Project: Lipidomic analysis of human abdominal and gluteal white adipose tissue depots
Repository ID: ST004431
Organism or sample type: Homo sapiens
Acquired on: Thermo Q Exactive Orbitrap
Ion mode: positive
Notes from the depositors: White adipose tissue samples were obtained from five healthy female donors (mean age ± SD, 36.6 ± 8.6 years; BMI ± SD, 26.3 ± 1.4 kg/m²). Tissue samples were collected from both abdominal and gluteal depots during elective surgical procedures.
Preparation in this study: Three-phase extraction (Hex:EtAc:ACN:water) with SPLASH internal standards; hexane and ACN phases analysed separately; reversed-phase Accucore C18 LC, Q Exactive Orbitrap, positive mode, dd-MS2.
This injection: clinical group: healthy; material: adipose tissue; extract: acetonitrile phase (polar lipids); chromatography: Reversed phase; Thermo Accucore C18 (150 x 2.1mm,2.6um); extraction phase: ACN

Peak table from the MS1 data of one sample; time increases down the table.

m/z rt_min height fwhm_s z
448.3400 0.32 2.9e4 16 -
288.1810 0.32 2.5e4 16 -
401.1758 0.32 2.5e4 27 -
836.7334 0.36 2.9e4 24 -
300.8443 0.36 2.6e4 27 -
703.5405 0.36 2.5e4 27 -
318.2278 0.36 2.3e4 27 -
774.5496 0.41 2.8e4 35 -
504.8590 0.41 2.5e4 21 -
314.1472 0.45 2.5e4 32 -
318.1914 0.45 2.1e4 21 -
624.4439 0.50 3.0e4 29 -
879.8216 0.50 2.5e4 19 -
300.9158 0.50 2.4e4 29 -
293.1741 0.54 2.8e4 13 -
363.3105 0.54 2.7e4 24 -
426.8016 0.59 2.8e4 29 -
371.3161 0.59 2.3e4 21 -
342.9628 0.63 2.4e4 16 -
865.7694 0.63 2.3e4 19 -
329.2333 0.76 6.3e5 18 -
267.1712 0.76 5.6e5 13 -
328.2483 0.76 4.4e5 13 -
344.2437 0.76 3.1e5 16 -
362.2902 0.76 1.8e5 48 -
498.9021 0.80 4.9e5 13 -
349.3217 0.80 3.3e5 10 -
393.2518 0.85 6.5e5 10 -
314.2330 0.85 4.9e5 18 -
284.2214 0.85 2.8e5 13 -
429.2367 0.85 2.3e5 10 -
324.2900 0.89 5.3e5 8 -
309.2275 0.89 4.3e5 16 -
358.2232 0.89 2.4e5 11 -
261.2224 0.89 2.3e5 16 -
358.2593 0.89 1.8e5 26 -
315.1787 0.89 1.6e5 13 -
340.2854 0.89 1.2e5 16 -
299.1107 0.94 6.2e5 16 -
838.5430 0.94 5.3e5 19 1
996.6015 0.94 5.1e5 24 1
724.5117 0.94 2.4e5 21 -
313.1631 0.94 1.0e5 16 -
514.3119 0.98 3.1e5 24 -
768.5382 0.98 2.5e5 27 1
280.1856 0.98 2.2e5 21 -
457.2954 0.98 1.3e5 24 -
269.1752 0.98 1.3e5 40 -
294.8614 1.03 5.3e5 27 3
342.3006 1.03 5.2e5 13 -
253.1806 1.03 4.7e5 19 -
520.3289 1.03 4.5e5 16 -
434.7809 1.03 4.2e5 29 -
423.1999 1.03 3.2e5 11 -
513.8100 1.03 2.7e5 29 -
412.7676 1.03 2.3e5 21 -
332.8720 1.03 2.1e5 24 3
474.3227 1.03 2.0e5 11 -
293.1731 1.03 1.9e5 11 -
362.8662 1.03 1.8e5 158 -
298.2381 1.03 1.6e5 29 -
299.1843 1.03 1.5e5 27 -
447.7882 1.03 1.3e5 21 -
255.1959 1.07 6.2e5 13 -
301.1648 1.07 6.1e5 16 -
277.1780 1.07 5.4e5 11 -
346.2229 1.07 4.6e5 13 -
460.3429 1.07 3.9e5 13 -
452.3379 1.07 3.5e5 13 -
520.8176 1.07 3.2e5 21 -
313.2378 1.07 3.2e5 46 -
406.7865 1.07 2.7e5 35 -
255.1590 1.07 2.3e5 16 -
446.2756 1.07 2.2e5 13 -
316.2485 1.07 2.0e5 24 -
307.1892 1.07 1.6e5 27 -
335.2200 1.07 1.4e5 32 -
414.3224 1.07 1.2e5 27 -
268.1994 1.07 1.1e5 29 -
418.8807 1.07 1.0e5 109 -
256.8509 1.12 4.5e5 29 -
860.5952 1.12 4.2e5 13 -
414.2857 1.12 4.0e5 8 -
462.3236 1.12 4.0e5 11 -
257.1850 1.12 3.7e5 24 -
356.3160 1.12 3.5e5 8 -
311.1851 1.12 3.3e5 16 -
356.2799 1.12 2.8e5 19 -
491.7967 1.12 2.4e5 27 -
405.7782 1.12 2.1e5 21 -
299.2221 1.12 2.1e5 27 -
271.1904 1.12 1.6e5 21 -
571.3274 1.12 1.6e5 19 -
504.3905 1.12 1.3e5 29 -
314.2692 1.16 6.5e5 29 1
260.2225 1.16 6.3e5 19 -
251.2008 1.16 4.6e5 48 -
316.2850 1.16 3.4e5 13 -
330.2643 1.16 3.2e5 29 -
435.2827 1.16 2.9e5 32 -
341.1960 1.16 2.0e5 16 -
361.2345 1.16 1.5e5 19 -
336.2535 1.16 1.3e5 37 -
342.2275 1.16 1.2e5 27 -
400.3065 1.16 1.1e5 27 -
279.1955 1.20 2.5e5 21 -
342.2642 1.20 2.4e5 37 -
278.8938 1.20 2.2e5 355 -
376.2698 1.20 1.8e5 37 -
384.3114 1.20 1.7e5 35 -
408.3330 1.20 1.2e5 19 -
386.2907 1.20 1.2e5 21 -
419.2389 1.25 3.0e5 13 -
321.2425 1.25 2.0e5 24 -
291.1949 1.25 1.8e5 43 -
263.2008 1.25 1.8e5 19 -
346.8806 1.25 1.2e5 147 -
369.2641 1.25 1.1e5 27 -
303.2323 1.25 1.1e5 24 -
601.5240 1.25 8.3e4 27 -
447.2985 1.29 6.2e5 11 -
288.2537 1.29 6.2e5 13 -
286.3106 1.29 4.5e5 11 -
316.2654 1.29 4.2e5 13 -
324.2747 1.29 4.0e5 8 -
442.3529 1.29 2.2e5 13 -
344.2799 1.29 1.8e5 29 -
270.3160 1.29 1.5e5 16 -
824.7704 1.29 1.2e5 147 -
341.2324 1.29 1.1e5 32 -
267.2324 1.29 1.0e5 43 -
368.8229 1.29 9.8e4 131 -
285.1856 1.29 9.8e4 24 -
288.2902 1.33 4.3e5 24 -
465.3626 1.33 3.7e5 19 -
370.3321 1.33 2.6e5 8 -
341.2692 1.33 1.6e5 21 -
350.8930 1.33 1.4e5 115 -
333.2060 1.33 8.3e4 29 -
270.2434 1.33 7.4e4 35 -
444.3480 1.38 6.4e5 11 -
283.2273 1.38 4.4e5 21 -
372.1365 1.38 4.0e5 8 -
328.2850 1.38 2.8e5 27 -
325.2007 1.38 2.6e5 16 -
305.2096 1.38 1.7e5 16 -
358.2957 1.38 1.7e5 40 -
343.1319 1.38 1.4e5 13 -
323.2218 1.38 1.2e5 16 -
296.2307 1.38 9.3e4 120 -
356.2436 1.38 8.1e4 19 -
350.2691 1.38 7.7e4 24 -
376.3066 1.42 3.6e5 16 -
306.2433 1.42 3.1e5 11 -
360.3115 1.42 2.7e5 11 -
498.3962 1.42 2.5e5 13 -
332.2799 1.42 2.3e5 13 -
337.2362 1.42 1.9e5 19 -
298.2464 1.42 1.1e5 45 -
289.2167 1.42 1.0e5 37 -
307.2265 1.42 1.0e5 24 -
482.4219 1.42 1.0e5 16 -
404.3382 1.42 8.6e4 16 -
447.2791 1.42 7.5e4 120 -
352.3218 1.42 7.3e4 19 -
348.2386 1.47 3.1e5 16 -
278.2484 1.47 1.2e5 16 -
318.2416 1.47 1.0e5 13 -
287.2006 1.47 8.5e4 24 -
571.3276 1.47 5.9e4 24 -
341.3169 1.47 5.6e4 11 -
698.5940 1.47 5.5e4 112 -
315.1362 1.51 5.9e5 13 -
339.2172 1.51 3.1e5 14 -
412.3065 1.51 2.4e5 13 -
309.2425 1.51 1.0e5 40 -
486.8685 1.51 7.7e4 91 -
340.3580 1.51 5.8e4 21 -
286.9491 1.51 4.8e4 59 -
343.1547 1.56 4.1e5 11 -
437.3749 1.56 3.7e5 11 -
332.2596 1.56 1.7e5 13 -
351.2524 1.56 1.2e5 21 -
344.3165 1.56 7.4e4 32 -
400.3430 1.56 5.2e4 21 -
253.2643 1.60 2.4e5 11 -
293.1753 1.60 2.3e5 11 -
475.3225 1.60 1.2e5 19 -
286.2746 1.60 8.3e4 21 -
265.2168 1.65 2.4e5 13 -
384.3479 1.65 2.0e5 11 -
319.2253 1.65 1.3e5 35 -
294.2433 1.65 1.1e5 19 -
282.9055 1.65 5.8e4 67 -
310.2361 1.69 4.9e5 16 -
357.1477 1.69 3.8e5 16 1
346.3131 1.69 2.7e5 11 -
353.2693 1.69 2.5e5 32 -
676.2358 1.69 1.4e5 13 -
477.0974 1.69 1.2e5 24 -
